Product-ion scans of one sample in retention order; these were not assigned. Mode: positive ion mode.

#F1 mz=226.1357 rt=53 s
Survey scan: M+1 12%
peak_mz: 151.0884; 184.0883; 208.1249; 226.1359
Rel. Int.: 1; 1; 1; 100

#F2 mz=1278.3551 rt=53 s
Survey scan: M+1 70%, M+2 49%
peak_mz: 91.0579; 149.0453; 167.0557; 221.0856; 225.0432; 239.0954; 240.0962; 285.0093; 299.0620; 300.0632; 355.0708; 356.0687; 359.0286; 360.0274
Rel. Int.: 19; 28; 65; 28; 58; 91; 25; 27; 100; 29; 57; 20; 60; 22

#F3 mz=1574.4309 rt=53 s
peak_mz: 149.0451; 167.0555; 221.0848; 225.0432; 239.0953; 240.0965; 285.0096; 299.0620; 300.0631; 355.0697; 356.0711; 359.0293; 415.0375; 712.4604
Rel. Int.: 31; 61; 28; 67; 100; 17; 23; 99; 22; 57; 18; 66; 17; 20

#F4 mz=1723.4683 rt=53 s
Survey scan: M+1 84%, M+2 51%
peak_mz: 149.0453; 167.0560; 221.0853; 225.0432; 226.0439; 239.0954; 240.0953; 285.0100; 299.0624; 300.0637; 355.0708; 356.0714; 359.0294; 360.0293
Rel. Int.: 29; 56; 38; 84; 20; 100; 20; 27; 93; 31; 48; 19; 50; 28

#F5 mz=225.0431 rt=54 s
peak_mz: 671.7426; 826.4791; 837.5333
Rel. Int.: 96; 95; 100

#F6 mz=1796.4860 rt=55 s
peak_mz: 149.0449; 167.0556; 221.0848; 225.0434; 239.0953; 240.0958; 281.0507; 285.0100; 299.0623; 300.0634; 344.9756; 355.0703; 359.0289; 360.0286
Rel. Int.: 28; 51; 30; 70; 90; 20; 13; 30; 100; 20; 14; 44; 63; 17

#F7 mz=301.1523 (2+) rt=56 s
peak_mz: 56.0502; 70.0658; 84.0815; 85.0767; 97.0112; 190.0862; 201.0998; 217.3648; 218.0793; 229.1027; 261.1404; 277.1551; 281.1464; 301.1526
Rel. Int.: 7; 20; 28; 33; 14; 10; 8; 9; 6; 6; 10; 27; 15; 100

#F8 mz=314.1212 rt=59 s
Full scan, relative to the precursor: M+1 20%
peak_mz: 274.1092; 294.1152; 314.1210
Rel. Int.: 12; 100; 15

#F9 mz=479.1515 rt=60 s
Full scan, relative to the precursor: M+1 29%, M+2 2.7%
peak_mz: 97.0112; 479.1522
Rel. Int.: 100; 7

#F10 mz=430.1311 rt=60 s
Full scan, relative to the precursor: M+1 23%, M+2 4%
peak_mz: 97.0112; 430.1314
Rel. Int.: 100; 6

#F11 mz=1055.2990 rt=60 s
peak_mz: 73.0475; 91.0579; 149.0450; 167.0559; 221.0847; 225.0432; 239.0950; 285.0099; 299.0622; 300.0625; 355.0706; 356.0706; 359.0288; 360.0296
Rel. Int.: 53; 35; 30; 40; 25; 44; 68; 30; 100; 30; 73; 32; 53; 23

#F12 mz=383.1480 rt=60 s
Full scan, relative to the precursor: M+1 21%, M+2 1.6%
peak_mz: 81.0706; 210.0897; 343.1358; 363.1421; 383.1483
Rel. Int.: 1; 1; 30; 15; 100

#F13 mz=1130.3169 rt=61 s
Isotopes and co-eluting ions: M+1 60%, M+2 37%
peak_mz: 91.0580; 149.0449; 167.0558; 221.0848; 225.0434; 239.0951; 240.0961; 285.0100; 299.0619; 300.0630; 355.0704; 356.0705; 359.0285; 360.0286
Rel. Int.: 45; 30; 65; 31; 63; 96; 26; 40; 100; 31; 72; 30; 78; 33

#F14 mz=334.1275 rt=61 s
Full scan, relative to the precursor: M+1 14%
peak_mz: 294.1151; 314.1214; 334.1276
Rel. Int.: 100; 78; 38

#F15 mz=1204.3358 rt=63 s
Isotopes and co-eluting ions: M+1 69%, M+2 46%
peak_mz: 91.0580; 149.0455; 167.0559; 221.0848; 225.0434; 239.0957; 285.0102; 299.0620; 300.0623; 355.0706; 356.0704; 359.0292; 360.0304; 361.0276
Rel. Int.: 33; 28; 71; 29; 56; 91; 33; 100; 33; 53; 25; 74; 27; 24

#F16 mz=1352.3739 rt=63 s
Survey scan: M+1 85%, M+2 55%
peak_mz: 149.0454; 167.0559; 221.0857; 225.0434; 239.0955; 285.0102; 299.0622; 300.0637; 301.0608; 355.0706; 356.0731; 359.0290; 360.0296; 361.0273
Rel. Int.: 26; 56; 26; 58; 83; 30; 100; 22; 14; 59; 21; 64; 25; 15

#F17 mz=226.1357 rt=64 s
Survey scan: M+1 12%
peak_mz: 151.0883; 184.0878; 208.1249; 226.1359
Rel. Int.: 1; 1; 1; 100

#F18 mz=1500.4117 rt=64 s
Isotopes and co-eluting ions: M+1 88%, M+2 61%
peak_mz: 149.0452; 167.0558; 215.6024; 221.0852; 225.0435; 239.0955; 240.0955; 285.0097; 299.0622; 300.0623; 355.0708; 356.0704; 359.0287; 360.0304
Rel. Int.: 28; 53; 32; 27; 66; 92; 19; 32; 100; 30; 48; 17; 54; 20

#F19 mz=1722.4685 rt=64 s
peak_mz: 149.0452; 167.0559; 221.0847; 225.0431; 239.0954; 240.0967; 285.0103; 299.0623; 300.0617; 344.9766; 355.0698; 356.0704; 359.0290; 360.0285
Rel. Int.: 30; 41; 29; 70; 100; 14; 26; 93; 20; 17; 46; 16; 53; 18

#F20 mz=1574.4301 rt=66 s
peak_mz: 149.0452; 167.0559; 217.7246; 221.0853; 225.0433; 239.0954; 240.0962; 285.0104; 299.0622; 300.0629; 355.0705; 356.0708; 359.0299; 360.0297
Rel. Int.: 26; 59; 28; 27; 66; 94; 19; 32; 100; 26; 58; 19; 59; 22

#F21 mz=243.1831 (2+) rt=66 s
peak_mz: 57.0706; 62.0608; 81.0705; 85.0655; 102.0919; 123.1171; 193.1389; 193.6403; 202.1079; 243.1835; 302.1965; 303.1997; 345.2385; 424.3068
Rel. Int.: 8; 19; 9; 6; 100; 39; 43; 7; 11; 82; 60; 9; 16; 12

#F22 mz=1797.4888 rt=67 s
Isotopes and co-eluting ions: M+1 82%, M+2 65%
peak_mz: 149.0453; 167.0557; 218.2691; 221.0838; 225.0432; 226.0443; 239.0954; 240.0970; 285.0100; 299.0622; 300.0638; 355.0708; 359.0291; 360.0296
Rel. Int.: 25; 49; 21; 29; 75; 17; 100; 27; 29; 78; 30; 42; 48; 17

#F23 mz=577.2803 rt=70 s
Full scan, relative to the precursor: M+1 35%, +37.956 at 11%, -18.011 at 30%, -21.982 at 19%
peak_mz: 100.1126; 123.0421; 137.0578; 142.9388; 179.0699; 181.0839; 195.1004; 197.0791; 211.0952; 216.1878; 216.2131; 223.0952; 255.1218; 577.2791
Rel. Int.: 1; 3; 1; 9; 1; 1; 1; 1; 1; 2; 1; 1; 1; 100

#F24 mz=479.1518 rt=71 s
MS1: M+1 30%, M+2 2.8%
peak_mz: 97.0112; 479.1515
Rel. Int.: 100; 7

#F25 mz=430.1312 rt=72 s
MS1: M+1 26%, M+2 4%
peak_mz: 97.0112; 430.1313
Rel. Int.: 100; 6

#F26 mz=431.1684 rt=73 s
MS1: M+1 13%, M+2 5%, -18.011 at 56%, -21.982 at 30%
peak_mz: 97.0112; 98.0149; 225.0527; 271.0942; 299.0893
Rel. Int.: 100; 25; 10; 12; 5

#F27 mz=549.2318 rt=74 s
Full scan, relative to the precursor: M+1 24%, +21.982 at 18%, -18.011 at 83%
peak_mz: 123.0420; 139.0158; 197.0784; 213.0530; 227.0683; 271.0934; 285.1086; 287.0898; 327.1205; 345.1324; 359.1445; 361.1259; 419.1708; 549.2284
Rel. Int.: 34; 26; 24; 88; 27; 100; 23; 55; 37; 41; 24; 24; 34; 89

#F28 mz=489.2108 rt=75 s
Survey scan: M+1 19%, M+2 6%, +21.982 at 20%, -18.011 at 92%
peak_mz: 123.0418; 137.0579; 139.0155; 197.0777; 213.0532; 225.0523; 271.0941; 283.0927; 329.1325; 341.1374; 345.1319; 357.1320; 418.9950; 489.2097
Rel. Int.: 18; 15; 14; 12; 29; 18; 40; 33; 13; 15; 15; 20; 18; 100

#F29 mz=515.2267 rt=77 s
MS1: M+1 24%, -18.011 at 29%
peak_mz: 123.0420; 139.0159; 147.0813; 149.0242; 161.0601; 213.0529; 216.1438; 239.0698; 253.0825; 255.1214; 271.0953; 367.1538; 383.1466; 515.2220
Rel. Int.: 25; 20; 16; 17; 26; 22; 72; 11; 13; 12; 29; 12; 16; 100

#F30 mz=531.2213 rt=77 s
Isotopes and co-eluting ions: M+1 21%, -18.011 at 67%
peak_mz: 116.1073; 123.0418; 133.0283; 139.0155; 147.0808; 179.0704; 197.0582; 213.0524; 269.0794; 271.0942; 327.1197; 345.1333; 457.1804; 531.2285
Rel. Int.: 19; 39; 18; 30; 74; 36; 19; 42; 21; 51; 18; 18; 20; 100

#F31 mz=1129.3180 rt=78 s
peak_mz: 91.0579; 149.0452; 167.0559; 221.0847; 225.0432; 239.0953; 240.0957; 285.0098; 299.0621; 300.0629; 355.0705; 356.0713; 359.0291; 360.0299
Rel. Int.: 41; 28; 58; 26; 62; 89; 23; 37; 100; 33; 72; 34; 84; 39

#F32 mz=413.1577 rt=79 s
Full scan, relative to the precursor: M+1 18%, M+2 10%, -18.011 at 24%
peak_mz: 105.0704; 119.0501; 123.0422; 123.0806; 209.0586; 215.8871; 225.0526; 239.0677; 253.0842; 281.0784; 281.1372; 283.0935; 339.1221; 413.1538
Rel. Int.: 100; 5; 7; 5; 5; 31; 11; 4; 8; 5; 4; 5; 11; 54

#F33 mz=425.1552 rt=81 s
peak_mz: 60.9114; 60.9145; 61.9082; 66.9388; 141.9376; 175.9570; 220.0771; 221.9426; 301.6862
Rel. Int.: 43; 100; 39; 36; 41; 44; 36; 45; 72

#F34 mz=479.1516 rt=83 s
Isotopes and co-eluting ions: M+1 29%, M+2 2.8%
peak_mz: 97.0112; 479.1516
Rel. Int.: 100; 7

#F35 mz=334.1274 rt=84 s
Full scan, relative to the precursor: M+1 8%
peak_mz: 294.1153; 314.1215; 334.1278
Rel. Int.: 100; 79; 37

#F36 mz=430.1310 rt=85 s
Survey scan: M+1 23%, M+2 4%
peak_mz: 97.0112; 216.1234; 430.1311
Rel. Int.: 100; 5; 6

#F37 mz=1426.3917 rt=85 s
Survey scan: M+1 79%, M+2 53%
peak_mz: 149.0450; 167.0557; 221.0850; 225.0431; 239.0954; 240.0965; 285.0099; 299.0622; 300.0623; 355.0702; 356.0717; 359.0287; 360.0303; 361.0266
Rel. Int.: 26; 66; 33; 71; 100; 19; 37; 99; 29; 62; 20; 65; 20; 17

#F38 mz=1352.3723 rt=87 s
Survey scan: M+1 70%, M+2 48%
peak_mz: 149.0449; 167.0557; 221.0846; 225.0431; 239.0951; 240.0949; 285.0102; 299.0619; 300.0622; 301.0584; 355.0708; 356.0712; 359.0291; 360.0304
Rel. Int.: 28; 57; 33; 58; 94; 23; 32; 100; 26; 19; 59; 21; 70; 21

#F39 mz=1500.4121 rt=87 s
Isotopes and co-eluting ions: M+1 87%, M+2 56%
peak_mz: 149.0450; 167.0556; 221.0844; 225.0431; 239.0952; 240.0954; 285.0101; 299.0623; 300.0613; 355.0697; 356.0705; 359.0293; 360.0283; 415.0378
Rel. Int.: 32; 52; 26; 66; 94; 20; 25; 100; 22; 54; 18; 51; 21; 14

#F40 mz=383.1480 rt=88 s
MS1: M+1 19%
peak_mz: 81.0704; 119.0496; 343.1356; 363.1421; 383.1483
Rel. Int.: 1; 2; 28; 14; 100

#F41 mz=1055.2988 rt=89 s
peak_mz: 73.0475; 91.0579; 149.0454; 167.0557; 221.0849; 225.0433; 239.0953; 285.0092; 299.0622; 300.0621; 355.0697; 356.0705; 359.0288; 360.0286
Rel. Int.: 57; 34; 29; 45; 27; 49; 71; 34; 100; 34; 73; 40; 56; 26

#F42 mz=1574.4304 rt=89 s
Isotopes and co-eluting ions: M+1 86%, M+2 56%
peak_mz: 149.0455; 167.0556; 221.0843; 225.0434; 239.0953; 240.0957; 285.0108; 299.0620; 300.0630; 344.9777; 355.0694; 356.0702; 359.0290; 710.8414
Rel. Int.: 29; 48; 29; 68; 91; 22; 30; 100; 20; 14; 49; 22; 55; 18

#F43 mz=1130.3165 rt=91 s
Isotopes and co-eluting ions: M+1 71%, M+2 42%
peak_mz: 91.0580; 149.0451; 167.0559; 221.0844; 225.0432; 239.0954; 285.0097; 299.0622; 300.0636; 355.0705; 356.0708; 359.0292; 360.0301; 361.0262
Rel. Int.: 48; 34; 68; 29; 65; 95; 37; 100; 32; 80; 32; 78; 33; 26

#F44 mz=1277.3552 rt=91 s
peak_mz: 91.0578; 149.0454; 167.0556; 218.1694; 221.0844; 225.0434; 239.0954; 285.0096; 299.0623; 300.0625; 344.9763; 355.0703; 356.0712; 359.0283
Rel. Int.: 18; 31; 55; 23; 24; 56; 84; 28; 100; 28; 18; 66; 29; 60

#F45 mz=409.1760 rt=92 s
peak_mz: 60.9209; 289.1043
Rel. Int.: 63; 100

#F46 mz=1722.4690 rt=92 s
peak_mz: 149.0450; 167.0560; 221.0855; 225.0433; 239.0953; 240.0960; 285.0100; 299.0622; 300.0634; 355.0700; 356.0704; 359.0287; 360.0301; 429.0886
Rel. Int.: 32; 49; 34; 77; 100; 19; 32; 98; 22; 51; 15; 58; 15; 14

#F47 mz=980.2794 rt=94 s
peak_mz: 73.0475; 91.0580; 149.0450; 167.0557; 221.0850; 225.0431; 239.0952; 285.0099; 299.0621; 344.9764; 355.0706; 359.0289; 415.0369; 429.0887
Rel. Int.: 36; 42; 23; 44; 20; 39; 55; 25; 100; 16; 46; 77; 23; 20

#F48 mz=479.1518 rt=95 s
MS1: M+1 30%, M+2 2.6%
peak_mz: 97.0112; 479.1525
Rel. Int.: 100; 8

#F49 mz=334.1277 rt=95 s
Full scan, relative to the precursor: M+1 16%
peak_mz: 294.1152; 314.1214; 334.1277
Rel. Int.: 100; 73; 34

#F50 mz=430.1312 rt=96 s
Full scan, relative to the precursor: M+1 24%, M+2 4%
peak_mz: 97.0112; 430.1316
Rel. Int.: 100; 7

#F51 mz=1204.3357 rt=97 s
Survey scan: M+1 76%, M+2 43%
peak_mz: 91.0579; 149.0452; 167.0559; 221.0851; 225.0434; 239.0951; 285.0105; 299.0623; 300.0618; 355.0708; 356.0700; 359.0291; 360.0308; 361.0266
Rel. Int.: 33; 28; 65; 31; 60; 96; 34; 100; 34; 59; 25; 74; 29; 24

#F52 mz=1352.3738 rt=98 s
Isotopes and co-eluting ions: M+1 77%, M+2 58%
peak_mz: 149.0449; 167.0557; 221.0847; 225.0432; 239.0953; 240.0952; 285.0103; 299.0620; 300.0626; 301.0598; 355.0707; 356.0714; 359.0291; 360.0298
Rel. Int.: 31; 63; 30; 61; 94; 17; 34; 100; 27; 17; 61; 29; 66; 24

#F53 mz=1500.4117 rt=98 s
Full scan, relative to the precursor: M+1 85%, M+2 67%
peak_mz: 149.0451; 167.0556; 217.0257; 221.0850; 225.0434; 239.0950; 285.0098; 299.0619; 300.0635; 355.0702; 356.0720; 359.0294; 360.0287; 361.0265
Rel. Int.: 30; 56; 18; 27; 70; 100; 31; 98; 28; 49; 19; 58; 23; 15

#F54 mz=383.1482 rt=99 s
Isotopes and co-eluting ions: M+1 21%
peak_mz: 119.0497; 210.0905; 343.1357; 363.1419; 383.1482
Rel. Int.: 2; 1; 30; 15; 100

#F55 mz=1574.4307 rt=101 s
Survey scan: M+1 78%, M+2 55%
peak_mz: 149.0453; 167.0555; 215.4737; 215.5004; 221.0849; 225.0433; 239.0954; 285.0098; 299.0620; 300.0633; 355.0712; 356.0721; 357.0675; 359.0295
Rel. Int.: 33; 54; 35; 22; 27; 70; 100; 25; 93; 25; 53; 15; 15; 56

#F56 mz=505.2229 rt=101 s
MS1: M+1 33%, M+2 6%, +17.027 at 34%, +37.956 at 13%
peak_mz: 105.0704; 119.0497
Rel. Int.: 100; 5

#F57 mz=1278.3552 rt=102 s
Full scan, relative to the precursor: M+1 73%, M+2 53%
peak_mz: 91.0579; 149.0451; 167.0559; 221.0846; 225.0432; 239.0955; 240.0961; 285.0110; 299.0623; 300.0641; 355.0715; 356.0714; 359.0299; 360.0286
Rel. Int.: 19; 33; 55; 31; 60; 89; 20; 32; 100; 27; 64; 22; 64; 19

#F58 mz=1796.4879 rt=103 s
peak_mz: 149.0453; 167.0557; 221.0842; 225.0432; 239.0954; 240.0956; 281.0517; 285.0114; 299.0623; 300.0632; 301.6859; 355.0705; 356.0709; 359.0287
Rel. Int.: 29; 53; 32; 82; 97; 21; 14; 29; 100; 26; 16; 49; 17; 64

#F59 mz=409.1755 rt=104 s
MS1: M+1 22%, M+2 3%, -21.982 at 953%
peak_mz: 95.0860; 107.0860; 109.1020; 121.1014; 123.0809; 123.1172; 218.8121; 409.1731
Rel. Int.: 1; 1; 1; 1; 1; 1; 2; 100

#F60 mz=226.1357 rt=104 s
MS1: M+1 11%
peak_mz: 81.0703; 83.0861; 95.0858; 151.0884; 163.1484; 180.1749; 208.1245; 226.1358
Rel. Int.: 1; 1; 1; 1; 1; 1; 1; 100

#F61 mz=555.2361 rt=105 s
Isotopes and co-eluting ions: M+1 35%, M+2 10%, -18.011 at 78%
peak_mz: 123.0419; 215.2359; 215.2622; 494.2065; 509.2022; 555.2405
Rel. Int.: 6; 19; 14; 20; 100; 28

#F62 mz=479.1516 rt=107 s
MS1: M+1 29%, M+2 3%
peak_mz: 97.0112; 479.1514
Rel. Int.: 100; 7

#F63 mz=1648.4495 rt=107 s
peak_mz: 149.0451; 167.0556; 221.0848; 225.0433; 239.0955; 240.0962; 285.0101; 299.0620; 300.0636; 344.9770; 355.0705; 356.0706; 359.0290; 712.1360
Rel. Int.: 29; 55; 40; 73; 100; 16; 34; 97; 28; 16; 56; 18; 60; 15

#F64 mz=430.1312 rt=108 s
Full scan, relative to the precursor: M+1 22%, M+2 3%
peak_mz: 97.0112; 430.1309
Rel. Int.: 100; 6

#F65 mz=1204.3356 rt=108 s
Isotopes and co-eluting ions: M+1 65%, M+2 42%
peak_mz: 91.0579; 149.0448; 167.0557; 221.0847; 225.0430; 239.0954; 285.0110; 299.0619; 300.0624; 355.0698; 356.0720; 359.0289; 360.0297; 361.0266
Rel. Int.: 31; 28; 67; 27; 58; 83; 28; 100; 27; 52; 20; 67; 22; 25

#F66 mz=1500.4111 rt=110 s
peak_mz: 149.0452; 167.0560; 215.5258; 221.0843; 225.0432; 239.0954; 240.0951; 285.0106; 299.0621; 300.0623; 355.0706; 356.0713; 359.0295; 360.0298
Rel. Int.: 35; 58; 38; 27; 75; 100; 19; 34; 100; 30; 61; 18; 59; 21

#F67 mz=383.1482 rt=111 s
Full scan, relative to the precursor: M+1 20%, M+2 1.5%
peak_mz: 119.0495; 210.0910; 343.1357; 363.1419; 383.1481
Rel. Int.: 2; 1; 29; 14; 100

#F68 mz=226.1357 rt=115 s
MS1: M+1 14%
peak_mz: 83.0862; 151.0886; 163.1486; 180.1747; 208.1253; 226.1358
Rel. Int.: 1; 1; 1; 1; 1; 100

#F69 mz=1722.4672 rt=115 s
peak_mz: 149.0452; 167.0556; 218.2729; 221.0844; 225.0431; 239.0953; 240.0966; 285.0100; 299.0621; 300.0623; 355.0703; 356.0714; 359.0286; 360.0281
Rel. Int.: 30; 53; 18; 34; 72; 100; 20; 30; 97; 27; 49; 13; 61; 17

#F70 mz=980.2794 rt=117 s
peak_mz: 73.0475; 91.0580; 149.0453; 167.0558; 221.0850; 225.0431; 239.0953; 285.0099; 299.0622; 344.9768; 355.0703; 359.0290; 415.0374; 429.0891
Rel. Int.: 31; 37; 21; 40; 19; 38; 56; 24; 100; 14; 49; 80; 20; 17

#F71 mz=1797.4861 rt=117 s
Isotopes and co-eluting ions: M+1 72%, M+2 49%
peak_mz: 149.0451; 167.0559; 215.2563; 221.0852; 225.0432; 239.0953; 240.0959; 285.0092; 299.0621; 300.0630; 301.0596; 355.0703; 359.0293; 360.0298
Rel. Int.: 36; 57; 61; 32; 77; 100; 27; 31; 96; 30; 20; 50; 60; 24

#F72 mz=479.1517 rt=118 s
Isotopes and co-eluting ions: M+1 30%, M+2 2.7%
peak_mz: 97.0112; 479.1523
Rel. Int.: 100; 8

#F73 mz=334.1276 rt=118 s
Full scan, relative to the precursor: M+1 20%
peak_mz: 215.2039; 294.1152; 314.1214; 334.1277
Rel. Int.: 4; 100; 72; 35

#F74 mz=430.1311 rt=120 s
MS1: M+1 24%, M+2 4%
peak_mz: 97.0112; 430.1314
Rel. Int.: 100; 6

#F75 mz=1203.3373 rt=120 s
peak_mz: 91.0581; 149.0453; 167.0558; 221.0848; 225.0434; 239.0950; 285.0099; 299.0622; 300.0628; 355.0707; 356.0704; 359.0289; 360.0293; 415.0384
Rel. Int.: 30; 25; 52; 22; 58; 94; 34; 100; 30; 58; 25; 77; 31; 21

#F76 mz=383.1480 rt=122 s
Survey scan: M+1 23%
peak_mz: 210.0898; 216.9594; 343.1359; 363.1420; 383.1484
Rel. Int.: 1; 1; 30; 16; 100

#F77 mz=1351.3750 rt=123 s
peak_mz: 149.0452; 167.0558; 221.0845; 225.0432; 239.0954; 240.0951; 285.0101; 299.0621; 300.0621; 355.0695; 356.0697; 359.0287; 360.0287; 429.0918
Rel. Int.: 31; 58; 28; 63; 100; 22; 27; 97; 31; 68; 26; 64; 24; 18

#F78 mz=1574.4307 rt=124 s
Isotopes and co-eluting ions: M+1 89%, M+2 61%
peak_mz: 149.0446; 167.0557; 215.5988; 221.0851; 225.0435; 226.0439; 239.0951; 240.0959; 285.0099; 299.0617; 300.0624; 355.0702; 359.0296; 360.0302
Rel. Int.: 25; 58; 51; 25; 68; 14; 92; 20; 31; 100; 23; 55; 63; 14

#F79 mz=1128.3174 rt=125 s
peak_mz: 91.0579; 149.0453; 167.0557; 221.0846; 225.0432; 239.0953; 281.0519; 285.0099; 299.0620; 344.9756; 355.0703; 359.0288; 415.0369; 429.0893
Rel. Int.: 36; 26; 45; 26; 54; 84; 14; 32; 100; 15; 82; 81; 18; 26

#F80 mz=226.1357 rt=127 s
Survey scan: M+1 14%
peak_mz: 151.0887; 163.1487; 180.1758; 184.0735; 208.1253; 226.1359
Rel. Int.: 1; 1; 1; 1; 1; 100

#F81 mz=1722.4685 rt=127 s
peak_mz: 149.0455; 167.0558; 215.5741; 221.0852; 225.0431; 239.0951; 240.0960; 285.0103; 299.0622; 300.0629; 355.0704; 359.0293; 360.0277; 429.0886
Rel. Int.: 27; 46; 41; 34; 73; 100; 21; 30; 99; 22; 54; 60; 17; 15

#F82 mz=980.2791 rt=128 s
peak_mz: 73.0476; 91.0580; 149.0452; 167.0557; 221.0848; 225.0434; 239.0952; 285.0105; 299.0621; 344.9769; 355.0702; 359.0290; 415.0364; 429.0897
Rel. Int.: 31; 44; 19; 43; 18; 42; 56; 22; 100; 16; 47; 73; 18; 19

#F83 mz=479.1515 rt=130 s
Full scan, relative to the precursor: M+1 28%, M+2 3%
peak_mz: 97.0112; 479.1521
Rel. Int.: 100; 7

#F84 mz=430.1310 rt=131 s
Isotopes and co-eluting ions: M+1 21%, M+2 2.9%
peak_mz: 97.0112; 430.1311
Rel. Int.: 100; 6

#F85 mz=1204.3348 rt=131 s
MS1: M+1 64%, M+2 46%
peak_mz: 91.0580; 149.0450; 167.0556; 217.0259; 221.0848; 225.0434; 239.0952; 285.0098; 299.0620; 300.0633; 355.0698; 359.0291; 360.0300; 361.0265
Rel. Int.: 31; 27; 52; 25; 23; 59; 81; 33; 100; 27; 52; 65; 24; 23

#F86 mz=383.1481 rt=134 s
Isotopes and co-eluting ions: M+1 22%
peak_mz: 119.0496; 343.1357; 363.1421; 383.1483
Rel. Int.: 3; 29; 14; 100

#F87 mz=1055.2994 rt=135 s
peak_mz: 73.0475; 91.0580; 149.0454; 167.0556; 221.0848; 225.0434; 239.0954; 285.0097; 299.0623; 300.0632; 355.0707; 356.0705; 359.0294; 360.0290
Rel. Int.: 57; 42; 27; 54; 29; 50; 85; 38; 100; 41; 84; 37; 59; 30

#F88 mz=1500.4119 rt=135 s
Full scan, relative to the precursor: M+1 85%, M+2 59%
peak_mz: 149.0450; 167.0555; 221.0851; 225.0432; 239.0952; 240.0972; 285.0096; 299.0620; 300.0634; 355.0705; 356.0711; 359.0292; 360.0296; 712.2012
Rel. Int.: 31; 50; 30; 64; 91; 16; 26; 100; 23; 54; 15; 60; 21; 14

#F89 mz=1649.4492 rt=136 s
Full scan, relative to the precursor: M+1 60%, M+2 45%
peak_mz: 149.0450; 167.0557; 221.0855; 225.0434; 239.0954; 240.0966; 285.0102; 299.0619; 300.0622; 301.0611; 355.0712; 356.0730; 359.0291; 360.0297
Rel. Int.: 21; 50; 19; 67; 98; 21; 21; 100; 37; 18; 48; 20; 53; 16

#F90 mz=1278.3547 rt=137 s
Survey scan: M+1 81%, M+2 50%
peak_mz: 91.0580; 149.0455; 167.0558; 221.0843; 225.0429; 239.0955; 240.0947; 285.0096; 299.0619; 300.0624; 355.0705; 356.0709; 359.0293; 360.0299
Rel. Int.: 24; 25; 57; 26; 55; 90; 20; 29; 100; 32; 59; 28; 61; 25

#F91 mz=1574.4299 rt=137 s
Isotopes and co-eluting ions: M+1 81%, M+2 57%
peak_mz: 149.0452; 167.0557; 221.0851; 225.0437; 239.0953; 240.0960; 285.0091; 299.0622; 300.0639; 301.6293; 355.0696; 359.0284; 360.0281; 711.0651
Rel. Int.: 24; 48; 24; 65; 100; 18; 30; 94; 29; 17; 51; 64; 18; 18

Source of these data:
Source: Danio rerio
MS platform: Thermo Q Exactive HF-X Orbitrap
This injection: material: muscle; method: reversed phase C18, positive/negative switching, lipidomics; genotype: tango2 mutant; time: 4 weeks; chromatography: Reversed phase; ACQUITY UPLC BEH C18 (100 x 2.1mm,1.7um)
Dataset: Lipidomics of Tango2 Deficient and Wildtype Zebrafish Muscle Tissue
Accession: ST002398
